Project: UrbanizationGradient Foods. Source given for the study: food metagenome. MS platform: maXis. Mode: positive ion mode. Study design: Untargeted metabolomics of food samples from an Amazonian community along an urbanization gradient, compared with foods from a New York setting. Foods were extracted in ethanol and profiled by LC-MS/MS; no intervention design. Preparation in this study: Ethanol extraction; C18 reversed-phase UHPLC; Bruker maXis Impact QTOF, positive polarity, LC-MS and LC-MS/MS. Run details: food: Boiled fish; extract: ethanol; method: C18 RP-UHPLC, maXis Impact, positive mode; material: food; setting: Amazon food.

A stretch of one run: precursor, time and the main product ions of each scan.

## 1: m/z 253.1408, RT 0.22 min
LARGE (20-100%): 140.0678
MEDIUM (5-20%): 74.0958	96.0791	126.0237	136.0488
SMALL (0-5%): 163.1091	195.0991

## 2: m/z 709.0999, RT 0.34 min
LARGE (20-100%): 622.0292
MEDIUM (5-20%): 88.0759	623.0302
SMALL (0-5%): 540.0074	602.0198	705.9755

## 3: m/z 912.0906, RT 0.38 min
LARGE (20-100%): 159.0271	291.0695
MEDIUM (5-20%): 137.0454	292.0755

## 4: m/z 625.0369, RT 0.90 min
LARGE (20-100%): 622.0287
MEDIUM (5-20%): 540.0071	623.0314
SMALL (0-5%): 477.9890

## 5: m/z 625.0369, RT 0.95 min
LARGE (20-100%): 622.0286
MEDIUM (5-20%): 540.0060	623.0315
SMALL (0-5%): 477.9885

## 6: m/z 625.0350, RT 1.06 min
LARGE (20-100%): 622.0290
MEDIUM (5-20%): 540.0065	623.0319
SMALL (0-5%): 477.9902

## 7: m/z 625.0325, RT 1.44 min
LARGE (20-100%): 622.0286
MEDIUM (5-20%): 540.0054	623.0316
SMALL (0-5%): 477.9891	558.0163

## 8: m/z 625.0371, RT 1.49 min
LARGE (20-100%): 622.0291
MEDIUM (5-20%): 477.9900	540.0063	623.0323

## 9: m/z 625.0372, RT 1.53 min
LARGE (20-100%): 622.0289
MEDIUM (5-20%): 540.0065	623.0319
SMALL (0-5%): 477.9898

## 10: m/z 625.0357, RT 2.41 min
LARGE (20-100%): 622.0287
MEDIUM (5-20%): 540.0065	623.0317

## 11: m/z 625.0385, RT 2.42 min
LARGE (20-100%): 622.0287
MEDIUM (5-20%): 540.0058	623.0316
SMALL (0-5%): 477.9895	558.0165

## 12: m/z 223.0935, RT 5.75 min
LARGE (20-100%): 136.0223	149.0238	150.0371	177.0474	221.0746
MEDIUM (5-20%): 91.0547	109.0097	124.0189	141.0206	164.0410	175.0294	178.0502	179.0432	219.0582
SMALL (0-5%): 152.0337

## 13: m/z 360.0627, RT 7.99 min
LARGE (20-100%): 224.0397	257.0202	360.0618
MEDIUM (5-20%): 225.0453	258.0226	259.0208	358.3640
SMALL (0-5%): 102.0919	115.0750	123.0772	226.0396

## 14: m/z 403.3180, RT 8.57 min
LARGE (20-100%): 403.3180
MEDIUM (5-20%): 95.0476	95.0855	101.0614	109.0987	117.9611	123.0414	123.0790	127.0750	135.1165	137.0595	137.0965	139.0758	165.0509	165.0911	171.1379	179.0690	195.0983	197.0737	255.1222	401.2032
SMALL (0-5%): 109.0641	124.0406	124.9989	135.0760	175.1535	210.0869	221.0768	249.1110	311.2845	401.2969

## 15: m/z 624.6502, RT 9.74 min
LARGE (20-100%): 312.3264	622.0295
MEDIUM (5-20%): 313.3298	540.0060	623.0328
SMALL (0-5%): 477.9893

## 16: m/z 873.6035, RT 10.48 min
LARGE (20-100%): 873.6024
SMALL (0-5%): 111.1158	117.0891	123.0412	123.0798	137.0577	179.0678	181.0856	193.0844	195.1007	197.0779	209.0785	211.0931	221.1171	237.1100	251.0874	251.1265	253.1082	255.1194	267.1221	277.1425	295.1524	365.1953	369.1890	397.1841	399.2026	427.1865	441.2044	455.2299	459.2196	471.2144	487.2249	489.2335	499.2486	679.4628	871.4670

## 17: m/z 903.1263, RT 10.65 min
LARGE (20-100%): 903.1251
MEDIUM (5-20%): 123.0405
SMALL (0-5%): 123.0810	137.0565	181.0840	193.0835	195.1004	197.0775	209.0794	210.0821	211.0915	237.1102	253.1039	255.1208	271.1150	283.1176	297.1435	307.1519	341.1599	381.1879	385.1848	423.1966	425.2182	431.1953	441.2099	447.2934	455.2250	465.2524	467.2194	493.2238	563.3753	601.5175	603.5242	604.5405	622.0299	679.4686

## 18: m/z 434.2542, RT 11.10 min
LARGE (20-100%): 167.9930	434.2545
MEDIUM (5-20%): 97.0656	99.0438	123.0412	123.0807	165.0899	168.9958	169.9910	193.0813	209.0787	431.3378
SMALL (0-5%): 101.0595	113.0592	124.0844

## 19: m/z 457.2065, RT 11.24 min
LARGE (20-100%): 95.0865	97.0644	109.0653	109.1018	113.0603	121.0617	123.0407	123.0804	124.0857	125.0606	135.0812	137.0563	137.0956	139.0745	165.0525	165.0896	167.9921	179.0690	179.1052	181.0829	183.0613	193.0824	195.0961	197.0777	209.0781	221.1162	223.0943	235.1284	237.1100	251.0884	251.1245	255.1200	267.1183	269.1345	398.2469	399.2574

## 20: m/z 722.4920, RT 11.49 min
LARGE (20-100%): 495.2665	496.2700	551.3297	552.3319	607.3909	608.3947	663.4537	664.4584	685.4365
MEDIUM (5-20%): 439.2049	553.3364	609.3992	665.4607	686.4384
SMALL (0-5%): 440.2078	497.2680

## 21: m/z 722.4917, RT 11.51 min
LARGE (20-100%): 495.2665	496.2698	551.3288	552.3325	607.3916	608.3951	663.4540	664.4575	685.4371
MEDIUM (5-20%): 439.2036	497.2733	553.3358	609.3975	665.4598	686.4399
SMALL (0-5%): 440.2052

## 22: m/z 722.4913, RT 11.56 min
LARGE (20-100%): 495.2668	496.2700	551.3295	552.3323	607.3915	608.3946	663.4542	664.4573	685.4362
MEDIUM (5-20%): 439.2047	497.2729	553.3347	609.3985	665.4609
SMALL (0-5%): 440.2068	686.4406

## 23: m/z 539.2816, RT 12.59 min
LARGE (20-100%): 123.0421	137.0570	179.0675	181.0828	193.0831	195.0979	209.0787	221.1159	223.0929	235.1289	237.1109	251.1268	279.1210	282.2787	295.1144	295.1531	299.3073	537.2579	539.2825
MEDIUM (5-20%): 153.0510	164.0804	179.1053	197.0781	207.0971	251.0895	253.1020	265.1042	267.1222	281.2966	283.2810	293.1355	293.1728	296.1552	307.1504	323.1471	325.1620

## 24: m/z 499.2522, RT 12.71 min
LARGE (20-100%): 123.0409	137.0570	179.0676	179.1038	181.0836	193.0810	195.0981	197.0764	209.0769	221.1144	223.0934	235.1313	237.1095	251.1243	253.1069	253.1417	255.1196	295.1508	309.1680	499.2543
MEDIUM (5-20%): 121.0619	153.0525	177.0881	211.0935	225.0711	239.0882	249.1109	251.0894	265.1391	267.1212	293.1356	307.1538	309.1323	367.1752	369.1917	497.2678

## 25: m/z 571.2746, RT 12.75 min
LARGE (20-100%): 123.0419	137.0574	177.0883	181.0836	183.0612	193.0840	195.1001	197.0777	209.0789	223.0927	235.1309	237.1097	251.1270	253.1063	255.1203	267.1201	283.1191	295.1508	309.1335	309.1671	311.1452	323.1447	325.1590	327.1419	329.1559
MEDIUM (5-20%): 121.0611	179.0691	191.0677	205.0813	211.0935	221.1162	293.1360	295.1129	307.1523	341.1577	569.3138
